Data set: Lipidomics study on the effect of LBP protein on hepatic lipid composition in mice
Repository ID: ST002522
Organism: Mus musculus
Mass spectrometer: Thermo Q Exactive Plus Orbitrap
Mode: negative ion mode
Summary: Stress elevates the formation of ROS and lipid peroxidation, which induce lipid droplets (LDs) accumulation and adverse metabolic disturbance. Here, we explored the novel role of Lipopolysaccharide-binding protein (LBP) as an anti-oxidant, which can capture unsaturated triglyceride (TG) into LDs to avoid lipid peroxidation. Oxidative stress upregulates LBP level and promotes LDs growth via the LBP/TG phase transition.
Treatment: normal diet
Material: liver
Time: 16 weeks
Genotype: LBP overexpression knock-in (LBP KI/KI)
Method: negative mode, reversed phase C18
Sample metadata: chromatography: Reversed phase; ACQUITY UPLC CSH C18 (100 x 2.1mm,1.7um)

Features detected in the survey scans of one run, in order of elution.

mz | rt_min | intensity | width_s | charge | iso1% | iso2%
980.5324 | 10.28 | 1.0e5 | 5 | - | - | -
827.6236 | 10.28 | 9.3e4 | 5 | - | - | -
280.9363 | 10.28 | 8.9e4 | 30 | - | - | -
1120.5183 | 10.28 | 8.8e4 | 5 | - | - | -
1006.5360 | 10.28 | 7.8e4 | 5 | - | - | -
214.9922 | 10.28 | 7.6e4 | 16 | - | - | -
878.5097 | 10.30 | 2.7e5 | 8 | 1 | 34 | -
775.5450 | 10.30 | 2.0e5 | 7 | 1 | 45 | -
1126.5345 | 10.30 | 1.4e5 | 5 | - | - | -
946.5000 | 10.30 | 1.0e5 | 11 | - | - | -
228.9581 | 10.30 | 5.9e4 | 26 | - | - | -
229.1789 | 10.30 | 4.3e4 | 15 | - | - | -
362.9385 | 10.32 | 1.2e5 | 7 | - | - | -
388.8715 | 10.32 | 9.2e4 | 6 | - | - | -
435.8914 | 10.32 | 9.0e4 | 6 | - | - | -
1014.4883 | 10.32 | 8.0e4 | 5 | - | - | -
745.4795 | 10.32 | 7.0e4 | 7 | - | - | -
803.5602 | 10.32 | 6.7e4 | 15 | - | - | -
857.5318 | 10.32 | 6.1e4 | 6 | - | - | -
239.9475 | 10.32 | 5.8e4 | 14 | - | - | -
828.5704 | 10.32 | 5.1e4 | 10 | - | - | -
271.1532 | 10.32 | 3.8e4 | 7 | - | - | -
318.7349 | 10.35 | 2.5e5 | 10 | - | - | -
326.9010 | 10.35 | 2.3e5 | 10 | - | - | -
520.9069 | 10.35 | 2.3e5 | 7 | - | - | -
514.8895 | 10.35 | 2.0e5 | 7 | - | - | -
462.8751 | 10.35 | 1.7e5 | 8 | - | - | -
254.9149 | 10.35 | 1.6e5 | 7 | - | - | -
588.8940 | 10.35 | 1.4e5 | 6 | - | - | -
530.8625 | 10.35 | 1.3e5 | 6 | - | - | -
304.9122 | 10.35 | 1.3e5 | 8 | - | - | -
306.9170 | 10.35 | 1.1e5 | 10 | - | - | -
238.9298 | 10.35 | 1.1e5 | 6 | - | - | -
456.8584 | 10.35 | 1.0e5 | 7 | - | - | -
736.5255 | 10.35 | 9.0e4 | 6 | - | - | -
384.8592 | 10.35 | 8.6e4 | 6 | - | - | -
440.8851 | 10.35 | 7.6e4 | 5 | - | - | -
371.8983 | 10.35 | 6.0e4 | 13 | - | - | -
390.8896 | 10.35 | 6.0e4 | 6 | - | - | -
372.8990 | 10.35 | 5.9e4 | 7 | - | - | -
887.5570 | 10.35 | 5.0e4 | 14 | - | - | -
439.8856 | 10.35 | 4.9e4 | 14 | - | - | -
536.5010 | 10.37 | 1.2e5 | 7 | - | - | -
839.5581 | 10.37 | 1.1e5 | 14 | - | - | -
294.9512 | 10.37 | 9.0e4 | 14 | - | - | -
402.8820 | 10.37 | 7.8e4 | 13 | - | - | -
288.9345 | 10.37 | 6.8e4 | 12 | - | - | -
275.1481 | 10.37 | 4.3e4 | 8 | - | - | -
1170.5223 | 10.39 | 1.3e5 | 10 | - | - | -
626.5339 | 10.39 | 1.3e5 | 5 | - | - | -
816.5113 | 10.39 | 8.8e4 | 7 | - | - | -
1232.4922 | 10.39 | 5.6e4 | 8 | - | - | -
281.1736 | 10.39 | 3.8e4 | 8 | - | - | -
912.4953 | 10.42 | 2.2e5 | 7 | 1 | 52 | -
1096.5169 | 10.42 | 2.2e5 | 8 | 1 | 60 | -
690.5046 | 10.42 | 1.9e5 | 5 | 1 | 45 | -
950.5385 | 10.42 | 1.6e5 | 8 | - | - | -
1112.4909 | 10.42 | 1.3e5 | 10 | 1 | 81 | -
1017.5224 | 10.42 | 1.2e5 | 5 | - | - | -
242.1742 | 10.42 | 1.2e5 | 143 | - | - | -
1050.5223 | 10.42 | 1.0e5 | 10 | 1 | 78 | -
726.5399 | 10.42 | 9.8e4 | 8 | - | - | -
980.4814 | 10.42 | 8.9e4 | 7 | - | - | -
309.1690 | 10.42 | 5.9e4 | 34 | - | - | -
214.9501 | 10.42 | 5.7e4 | 15 | - | - | -
513.3768 | 10.42 | 5.0e4 | 12 | - | - | -
299.2205 | 10.42 | 5.0e4 | 13 | - | - | -
472.3333 | 10.42 | 5.0e4 | 8 | - | - | -
249.1475 | 10.42 | 4.6e4 | 15 | - | - | -
207.6528 | 10.44 | 2.8e5 | 8 | - | - | -
770.5637 | 10.44 | 2.4e5 | 8 | - | - | -
1752.1457 | 10.44 | 1.7e5 | 5 | 1 | 90 | -
944.5672 | 10.44 | 1.7e5 | 8 | 1 | 81 | -
982.5357 | 10.44 | 1.7e5 | 8 | 1 | 84 | -
207.9036 | 10.44 | 1.5e5 | 5 | - | - | -
1012.5548 | 10.44 | 1.3e5 | 8 | 1 | 65 | -
301.5466 | 10.44 | 1.2e5 | 12 | - | - | -
224.6435 | 10.44 | 9.4e4 | 7 | 2 | 39 | -
1021.5127 | 10.44 | 9.4e4 | 7 | - | - | -
1089.4995 | 10.44 | 8.2e4 | 7 | - | - | -
228.1585 | 10.44 | 7.0e4 | 11 | - | - | -
1160.4932 | 10.44 | 6.8e4 | 7 | - | - | -
527.3553 | 10.44 | 6.6e4 | 16 | - | - | -
219.0855 | 10.44 | 6.5e4 | 11 | - | - | -
228.7967 | 10.44 | 5.3e4 | 11 | - | - | -
257.9371 | 10.44 | 5.0e4 | 14 | - | - | -
225.8954 | 10.44 | 4.9e4 | 11 | - | - | -
224.8948 | 10.44 | 4.9e4 | 5 | - | - | -
227.1633 | 10.44 | 4.8e4 | 12 | - | - | -
223.9764 | 10.44 | 4.7e4 | 7 | - | - | -
956.5311 | 10.46 | 2.7e5 | 11 | 1 | 67 | 46
1044.5031 | 10.46 | 2.6e5 | 8 | 1 | 73 | -
771.5678 | 10.46 | 1.9e5 | 7 | - | - | -
1164.5041 | 10.46 | 1.3e5 | 10 | 1 | 56 | -
1024.5207 | 10.46 | 1.2e5 | 10 | - | - | -
241.1427 | 10.46 | 9.3e4 | 31 | - | - | -
1080.5441 | 10.46 | 8.3e4 | 7 | - | - | -
1180.4773 | 10.46 | 7.8e4 | 11 | - | - | -
973.5158 | 10.46 | 7.6e4 | 15 | - | - | -
299.0000 | 10.46 | 5.7e4 | 15 | - | - | -
892.6007 | 10.48 | 2.5e5 | 5 | 1 | 58 | -
774.5405 | 10.48 | 1.2e5 | 7 | - | - | -
724.5246 | 10.48 | 9.2e4 | 5 | - | - | -
335.8885 | 10.48 | 9.1e4 | 19 | - | - | -
1026.5222 | 10.48 | 5.8e4 | 12 | - | - | -
467.2396 | 10.48 | 4.5e4 | 7 | - | - | -
296.2291 | 10.48 | 4.3e4 | 15 | - | - | -
384.9328 | 10.51 | 2.3e5 | 5 | - | - | -
241.1790 | 10.51 | 5.2e4 | 12 | - | - | -
281.1738 | 10.53 | 5.8e4 | 22 | - | - | -
1032.4673 | 10.55 | 2.5e5 | 10 | 1 | 52 | -
894.4445 | 10.55 | 1.5e5 | 7 | - | - | -
215.0904 | 10.55 | 1.4e5 | 60 | - | - | -
289.1273 | 10.55 | 7.7e4 | 22 | - | - | -
208.0631 | 10.55 | 6.0e4 | 37 | - | - | -
299.1842 | 10.55 | 5.8e4 | 45 | - | - | -
279.2311 | 10.55 | 5.1e4 | 14 | - | - | -
205.0698 | 10.55 | 4.9e4 | 23 | - | - | -
201.9391 | 10.55 | 3.9e4 | 11 | - | - | -
1624.0438 | 10.57 | 2.8e5 | 6 | 1 | 84 | 45
886.4832 | 10.57 | 2.6e5 | 8 | 1 | 70 | -
953.4670 | 10.57 | 2.4e5 | 7 | 1 | 80 | -
916.4255 | 10.57 | 2.2e5 | 8 | 1 | 61 | -
911.4609 | 10.57 | 1.4e5 | 8 | - | - | -
208.6305 | 10.57 | 1.3e5 | 8 | - | - | -
243.1582 | 10.57 | 1.3e5 | 142 | - | - | -
1692.0301 | 10.57 | 9.9e4 | 6 | - | - | -
208.8818 | 10.57 | 8.8e4 | 6 | - | - | -
957.4621 | 10.57 | 7.4e4 | 6 | - | - | -
243.0857 | 10.57 | 6.9e4 | 16 | - | - | -
214.9525 | 10.57 | 5.6e4 | 12 | - | - | -
205.0237 | 10.57 | 4.8e4 | 231 | - | - | -
214.0127 | 10.57 | 4.8e4 | 12 | - | - | -
323.1841 | 10.57 | 4.6e4 | 16 | - | - | -
918.4816 | 10.60 | 2.4e5 | 8 | 1 | 63 | -
948.5044 | 10.60 | 2.0e5 | 8 | - | - | -
1048.4403 | 10.60 | 1.6e5 | 8 | - | - | -
928.5190 | 10.60 | 1.5e5 | 7 | - | - | -
457.3140 | 10.60 | 1.3e5 | 88 | - | - | -
1025.4482 | 10.60 | 1.2e5 | 7 | - | - | -
908.4626 | 10.60 | 1.2e5 | 10 | 1 | 69 | -
1116.4268 | 10.60 | 1.0e5 | 10 | - | - | -
243.1219 | 10.60 | 1.0e5 | 22 | - | - | -
1021.4539 | 10.60 | 9.9e4 | 7 | - | - | -
229.8723 | 10.60 | 9.6e4 | 24 | - | - | -
341.2672 | 10.60 | 9.2e4 | 8 | - | - | -
271.1896 | 10.60 | 8.4e4 | 38 | - | - | -
390.8676 | 10.60 | 7.2e4 | 22 | - | - | -
243.1947 | 10.60 | 6.7e4 | 22 | - | - | -
219.8433 | 10.60 | 6.0e4 | 12 | - | - | -
1050.4400 | 10.60 | 5.1e4 | 7 | - | - | -
253.1060 | 10.60 | 4.9e4 | 10 | - | - | -
273.1325 | 10.60 | 4.7e4 | 47 | - | - | -
209.1164 | 10.60 | 4.5e4 | 18 | - | - | -
1106.4708 | 10.62 | 2.3e5 | 10 | - | - | -
915.5922 | 10.62 | 2.2e5 | 7 | 1 | 51 | -
960.4681 | 10.62 | 1.9e5 | 10 | - | - | -
1100.4548 | 10.62 | 1.6e5 | 10 | - | - | -
986.4711 | 10.62 | 1.2e5 | 8 | - | - | -
868.6015 | 10.62 | 1.1e5 | 5 | - | - | -
962.4678 | 10.62 | 1.0e5 | 8 | - | - | -
1168.4400 | 10.62 | 8.7e4 | 10 | - | - | -
255.1945 | 10.62 | 6.9e4 | 25 | - | - | -
976.4515 | 10.62 | 6.7e4 | 8 | - | - | -
240.8687 | 10.62 | 6.6e4 | 11 | - | - | -
325.8599 | 10.62 | 5.8e4 | 12 | - | - | -
282.2499 | 10.62 | 5.6e4 | 26 | - | - | -
316.0341 | 10.62 | 5.4e4 | 11 | - | - | -
762.5617 | 10.64 | 1.1e5 | 5 | - | - | -
247.8079 | 10.64 | 1.0e5 | 12 | - | - | -
508.8720 | 10.64 | 6.4e4 | 5 | - | - | -
650.8640 | 10.64 | 5.1e4 | 5 | - | - | -
214.1431 | 10.64 | 5.0e4 | 52 | - | - | -
283.1532 | 10.64 | 4.4e4 | 5 | - | - | -
452.9197 | 10.66 | 2.8e5 | 7 | - | - | -
520.9064 | 10.66 | 1.7e5 | 7 | - | - | -
904.6146 | 10.69 | 1.6e5 | 6 | 1 | 59 | -
1616.8521 | 10.69 | 1.5e5 | 6 | - | - | -
1016.5778 | 10.69 | 1.4e5 | 6 | - | - | -
336.9393 | 10.69 | 4.7e4 | 6 | - | - | -
1060.5637 | 10.71 | 1.9e5 | 7 | 1 | 68 | -
846.5740 | 10.71 | 1.7e5 | 7 | 1 | 50 | -
914.5606 | 10.71 | 1.3e5 | 6 | - | - | -
527.3556 | 10.71 | 5.3e4 | 32 | - | - | -
499.3260 | 10.71 | 3.8e4 | 19 | - | - | -
820.8969 | 10.74 | 1.2e5 | 8 | 2 | 83 | -
789.6100 | 10.74 | 1.0e5 | 7 | - | - | -
341.1065 | 10.74 | 9.7e4 | 11 | - | - | -
854.8895 | 10.74 | 8.3e4 | 8 | 2 | 91 | -
788.5774 | 10.74 | 7.6e4 | 8 | - | - | -
1658.8286 | 10.74 | 7.6e4 | 7 | 1 | 82 | -
214.1507 | 10.74 | 7.0e4 | 6 | - | - | -
346.0156 | 10.74 | 4.7e4 | 12 | - | - | -
1488.8583 | 10.76 | 2.5e5 | 5 | 2 | 168 | -
1523.3517 | 10.76 | 2.0e5 | 5 | 1 | 51 | -
387.1118 | 10.76 | 1.8e5 | 18 | - | - | -
363.7160 | 10.76 | 1.1e5 | 7 | - | - | -
377.0831 | 10.76 | 1.0e5 | 22 | - | - | -
469.0180 | 10.76 | 8.9e4 | 10 | - | - | -
363.9672 | 10.76 | 8.7e4 | 7 | - | - | -
1538.8239 | 10.76 | 6.8e4 | 10 | - | - | -
245.1012 | 10.76 | 4.2e4 | 79 | - | - | -
872.4927 | 10.78 | 2.8e5 | 7 | 1 | 55 | -
888.4659 | 10.78 | 2.4e5 | 5 | 1 | 50 | -
940.4794 | 10.78 | 2.3e5 | 7 | 1 | 47 | -
1014.4821 | 10.78 | 1.8e5 | 8 | 1 | 58 | -
827.5122 | 10.78 | 1.7e5 | 7 | 1 | 47 | -
868.4805 | 10.78 | 1.4e5 | 8 | 1 | 56 | 30
910.5141 | 10.78 | 1.3e5 | 7 | - | - | -
956.4530 | 10.78 | 1.3e5 | 8 | 1 | 63 | -
826.4964 | 10.78 | 1.3e5 | 7 | - | - | -
1024.4407 | 10.78 | 1.0e5 | 5 | - | - | -
936.4678 | 10.78 | 8.3e4 | 8 | - | - | -
924.5034 | 10.78 | 8.2e4 | 7 | 1 | 74 | -
1507.7755 | 10.78 | 7.1e4 | 5 | - | - | -
221.1529 | 10.78 | 6.7e4 | 27 | - | - | -
227.1632 | 10.78 | 5.1e4 | 28 | - | - | -
296.2292 | 10.78 | 4.6e4 | 51 | - | - | -
299.0000 | 10.78 | 3.7e4 | 14 | - | - | -
301.5439 | 10.80 | 2.5e5 | 5 | - | - | -
1277.8011 | 10.80 | 1.6e5 | 5 | 1 | 88 | -
818.5281 | 10.80 | 1.6e5 | 5 | 1 | 50 | -
840.5020 | 10.80 | 1.5e5 | 5 | - | - | -
886.5767 | 10.80 | 1.4e5 | 8 | 1 | 55 | -
862.4848 | 10.80 | 1.2e5 | 7 | - | - | -
1008.4667 | 10.80 | 9.4e4 | 11 | 1 | 73 | -
1082.4715 | 10.80 | 8.2e4 | 8 | - | - | -
601.5128 | 10.80 | 8.1e4 | 5 | - | - | -
663.4296 | 10.80 | 8.1e4 | 11 | - | - | -
581.5232 | 10.80 | 7.5e4 | 10 | - | - | -
895.4928 | 10.80 | 6.9e4 | 7 | - | - | -
978.5009 | 10.80 | 6.2e4 | 5 | - | - | -
1076.4548 | 10.80 | 6.2e4 | 7 | - | - | -
954.5616 | 10.80 | 5.7e4 | 5 | - | - | -
1439.8695 | 10.80 | 5.1e4 | 5 | - | - | -
297.1686 | 10.80 | 4.4e4 | 84 | - | - | -
324.2523 | 10.80 | 3.8e4 | 53 | - | - | -
1261.8075 | 10.83 | 1.9e5 | 6 | 1 | 59 | -
832.5613 | 10.83 | 1.1e5 | 5 | - | - | -
936.5897 | 10.83 | 1.0e5 | 6 | - | - | -
575.4976 | 10.83 | 6.1e4 | 6 | - | - | -
803.5602 | 10.83 | 5.1e4 | 21 | - | - | -
228.7967 | 10.83 | 4.4e4 | 8 | - | - | -
700.4777 | 10.83 | 4.4e4 | 22 | - | - | -
262.1359 | 10.83 | 3.8e4 | 75 | - | - | -
1486.8909 | 10.85 | 1.2e5 | 5 | - | - | -
940.6282 | 10.85 | 5.5e4 | 37 | - | - | -
1251.7868 | 10.87 | 2.0e5 | 7 | 1 | 74 | -
1320.7754 | 10.87 | 5.2e4 | 5 | - | - | -
1235.7920 | 10.89 | 1.7e5 | 5 | 1 | 77 | -
304.9124 | 10.89 | 1.3e5 | 216 | - | - | -
858.5769 | 10.89 | 1.0e5 | 7 | 1 | 50 | -
985.6306 | 10.89 | 5.8e4 | 93 | - | - | -
244.8864 | 10.89 | 4.5e4 | 26 | - | - | -
521.9103 | 10.89 | 4.1e4 | 11 | - | - | -
248.8980 | 10.92 | 7.4e4 | 156 | - | - | -
1101.2656 | 10.92 | 6.3e4 | 6 | - | - | -
634.8212 | 10.92 | 5.5e4 | 26 | - | - | -
702.8080 | 10.92 | 5.3e4 | 25 | - | - | -
618.8472 | 10.92 | 4.7e4 | 28 | - | - | -
571.8660 | 10.92 | 4.3e4 | 24 | - | - | -
511.8495 | 10.92 | 4.2e4 | 25 | - | - | -
662.8342 | 10.92 | 4.1e4 | 22 | - | - | -
312.8736 | 10.92 | 4.0e4 | 28 | - | - | -
296.8883 | 10.92 | 4.0e4 | 28 | - | - | -
656.8105 | 10.92 | 3.9e4 | 10 | - | - | -
514.8166 | 10.92 | 3.7e4 | 19 | - | - | -
598.8503 | 10.94 | 1.5e5 | 29 | - | - | -
442.8913 | 10.94 | 1.5e5 | 29 | - | - | -
374.9041 | 10.94 | 1.5e5 | 29 | - | - | -
504.8619 | 10.94 | 1.1e5 | 29 | - | - | -
440.8861 | 10.94 | 9.9e4 | 32 | - | - | -
640.8376 | 10.94 | 7.4e4 | 25 | - | - | -
718.8515 | 10.94 | 7.0e4 | 24 | - | - | -
316.8850 | 10.94 | 5.7e4 | 101 | - | - | -
644.8470 | 10.94 | 5.7e4 | 29 | - | - | -
550.8600 | 10.94 | 4.7e4 | 26 | - | - | -
708.8247 | 10.94 | 4.5e4 | 25 | - | - | -
566.8998 | 10.94 | 4.2e4 | 25 | - | - | -
728.8086 | 10.94 | 4.2e4 | 13 | - | - | -
468.8321 | 10.94 | 4.0e4 | 24 | - | - | -
970.4953 | 10.94 | 3.9e4 | 7 | - | - | -
469.9104 | 10.94 | 3.7e4 | 28 | - | - | -
582.8774 | 10.96 | 2.1e5 | 29 | - | - | -
840.6085 | 10.96 | 1.9e5 | 6 | 1 | 50 | -
848.5375 | 10.96 | 1.5e5 | 7 | 1 | 45 | -
844.5438 | 10.96 | 1.4e5 | 7 | 1 | 49 | -
650.8645 | 10.96 | 1.1e5 | 28 | - | - | -
458.8773 | 10.96 | 6.9e4 | 25 | - | - | -
444.8881 | 10.96 | 6.6e4 | 26 | - | - | -
912.5311 | 10.96 | 5.9e4 | 6 | - | - | -
724.8685 | 10.96 | 5.8e4 | 26 | - | - | -
488.8904 | 10.96 | 5.2e4 | 26 | - | - | -
498.9126 | 10.96 | 4.7e4 | 29 | - | - | -
332.8576 | 10.96 | 4.6e4 | 33 | - | - | -
214.9887 | 10.96 | 4.1e4 | 15 | - | - | -
604.8065 | 10.96 | 4.0e4 | 24 | - | - | -
752.5558 | 10.99 | 2.0e5 | 6 | 1 | 48 | -
578.8659 | 10.99 | 9.3e4 | 28 | - | - | -
596.5235 | 10.99 | 8.5e4 | 7 | - | - | -
939.6254 | 10.99 | 7.7e4 | 37 | - | - | -
646.8530 | 10.99 | 6.2e4 | 29 | - | - | -
526.8637 | 10.99 | 5.1e4 | 12 | - | - | -
314.9305 | 10.99 | 4.8e4 | 25 | - | - | -
424.9087 | 10.99 | 3.9e4 | 26 | - | - | -
469.1070 | 10.99 | 3.7e4 | 22 | - | - | -
589.8985 | 10.99 | 3.7e4 | 11 | - | - | -
928.5254 | 11.01 | 1.6e5 | 7 | 1 | 61 | -
996.5109 | 11.01 | 8.7e4 | 6 | - | - | -
396.8897 | 11.01 | 4.5e4 | 31 | - | - | -
912.5898 | 11.03 | 2.0e5 | 8 | 1 | 60 | -
980.5766 | 11.03 | 9.9e4 | 7 | 1 | 66 | -
254.9372 | 11.03 | 5.4e4 | 58 | - | - | -
214.9525 | 11.03 | 5.1e4 | 17 | - | - | -
1048.5635 | 11.03 | 4.6e4 | 6 | - | - | -
411.8783 | 11.03 | 4.2e4 | 28 | - | - | -
972.5125 | 11.06 | 1.6e5 | 6 | - | - | -
320.8841 | 11.06 | 1.4e5 | 290 | - | - | -
950.6053 | 11.06 | 1.4e5 | 7 | 1 | 65 | -
974.6066 | 11.06 | 1.1e5 | 7 | 1 | 61 | -
372.8991 | 11.06 | 7.8e4 | 127 | - | - | -
1042.5950 | 11.06 | 5.5e4 | 6 | - | - | -
386.8568 | 11.06 | 5.4e4 | 25 | - | - | -
299.2206 | 11.06 | 4.6e4 | 30 | - | - | -
249.9621 | 11.06 | 4.6e4 | 28 | - | - | -
398.8519 | 11.06 | 4.3e4 | 26 | - | - | -
574.8470 | 11.06 | 3.7e4 | 14 | - | - | -
826.5098 | 11.08 | 1.0e5 | 6 | - | - | -
1040.4989 | 11.08 | 7.4e4 | 6 | - | - | -
556.8780 | 11.08 | 7.1e4 | 28 | - | - | -
400.8448 | 11.08 | 4.5e4 | 29 | - | - | -
730.5356 | 11.10 | 1.5e5 | 8 | 1 | 49 | -
924.5900 | 11.10 | 1.3e5 | 8 | 1 | 68 | -
379.9192 | 11.10 | 4.9e4 | 29 | - | - | -
215.0631 | 11.10 | 4.6e4 | 17 | - | - | -
325.8601 | 11.10 | 4.4e4 | 31 | - | - | -
804.5728 | 11.13 | 2.1e5 | 21 | - | - | -
1456.8789 | 11.13 | 1.4e5 | 7 | 1 | 61 | -
262.7670 | 11.13 | 5.0e4 | 29 | - | - | -
836.4990 | 11.13 | 4.9e4 | 6 | - | - | -
252.7759 | 11.13 | 4.7e4 | 30 | - | - | -
826.5557 | 11.13 | 4.4e4 | 11 | - | - | -
768.5121 | 11.15 | 1.7e5 | 10 | 1 | 44 | -
954.5016 | 11.15 | 1.5e5 | 6 | 1 | 48 | -
916.5249 | 11.15 | 1.5e5 | 7 | - | - | -
1022.4891 | 11.15 | 1.0e5 | 6 | - | - | -
734.8252 | 11.15 | 5.2e4 | 25 | - | - | -
520.8325 | 11.15 | 4.9e4 | 25 | - | - | -
948.4863 | 11.15 | 4.5e4 | 6 | - | - | -
392.8353 | 11.15 | 3.7e4 | 10 | - | - | -
848.5387 | 11.17 | 2.8e5 | 7 | 1 | 55 | 19
211.8809 | 11.17 | 1.8e5 | 33 | - | - | -
816.6080 | 11.17 | 1.5e5 | 7 | 1 | 50 | -
844.5433 | 11.17 | 9.5e4 | 6 | 1 | 51 | -
660.8200 | 11.17 | 5.6e4 | 28 | - | - | -
512.8752 | 11.17 | 5.5e4 | 26 | - | - | -
401.9229 | 11.17 | 4.9e4 | 26 | - | - | -
588.6876 | 11.17 | 4.7e4 | 20 | - | - | -
580.8627 | 11.17 | 4.3e4 | 8 | - | - | -
380.7116 | 11.17 | 3.9e4 | 26 | - | - | -
588.8946 | 11.20 | 2.3e5 | 29 | - | - | -
510.8784 | 11.20 | 1.5e5 | 28 | - | - | -
656.8815 | 11.20 | 1.2e5 | 26 | - | - | -
262.8780 | 11.20 | 9.2e4 | 31 | - | - | -
692.8520 | 11.20 | 4.9e4 | 26 | - | - | -
420.9032 | 11.20 | 4.7e4 | 29 | - | - | -
240.9267 | 11.20 | 4.7e4 | 28 | - | - | -
472.9139 | 11.20 | 4.6e4 | 28 | - | - | -
588.8217 | 11.20 | 4.4e4 | 26 | - | - | -
672.8559 | 11.20 | 4.4e4 | 25 | - | - | -
728.8085 | 11.20 | 3.8e4 | 7 | - | - | -
624.8654 | 11.22 | 6.1e4 | 26 | - | - | -
300.9000 | 11.22 | 5.8e4 | 28 | - | - | -
392.8931 | 11.22 | 5.5e4 | 33 | - | - | -
492.8955 | 11.22 | 4.5e4 | 28 | - | - | -
656.8130 | 11.22 | 4.1e4 | 6 | - | - | -
942.5623 | 11.24 | 2.0e5 | 7 | 1 | 72 | -
226.9641 | 11.24 | 1.5e5 | 289 | - | - | -
456.8583 | 11.24 | 1.2e5 | 100 | - | - | -
1010.5485 | 11.24 | 1.2e5 | 7 | - | - | -
1078.5345 | 11.24 | 5.9e4 | 6 | - | - | -
507.8727 | 11.24 | 5.4e4 | 32 | - | - | -
537.4855 | 11.24 | 5.2e4 | 8 | - | - | -
932.5334 | 11.24 | 4.9e4 | 6 | - | - | -
425.8626 | 11.24 | 3.9e4 | 24 | - | - | -
264.0283 | 11.24 | 3.9e4 | 26 | - | - | -
1536.8679 | 11.29 | 2.8e5 | 7 | 1 | 82 | 40
897.6266 | 11.29 | 2.0e5 | 7 | 1 | 55 | -
965.6146 | 11.29 | 1.0e5 | 6 | - | - | -
702.5402 | 11.31 | 2.1e5 | 7 | 1 | 55 | -
1604.8535 | 11.31 | 1.2e5 | 6 | 1 | 94 | -
870.6171 | 11.31 | 6.6e4 | 7 | - | - | -
346.0156 | 11.31 | 5.7e4 | 18 | - | - | -
849.5926 | 11.34 | 1.5e5 | 8 | 1 | 41 | -
939.5971 | 11.34 | 1.5e5 | 7 | - | - | -
820.5416 | 11.34 | 1.3e5 | 7 | - | - | -
1207.7097 | 11.34 | 1.2e5 | 8 | 1 | 81 | 42
493.2386 | 11.34 | 9.7e4 | 13 | - | - | -
361.1608 | 11.34 | 9.6e4 | 13 | - | - | -
341.1064 | 11.34 | 8.2e4 | 15 | - | - | -
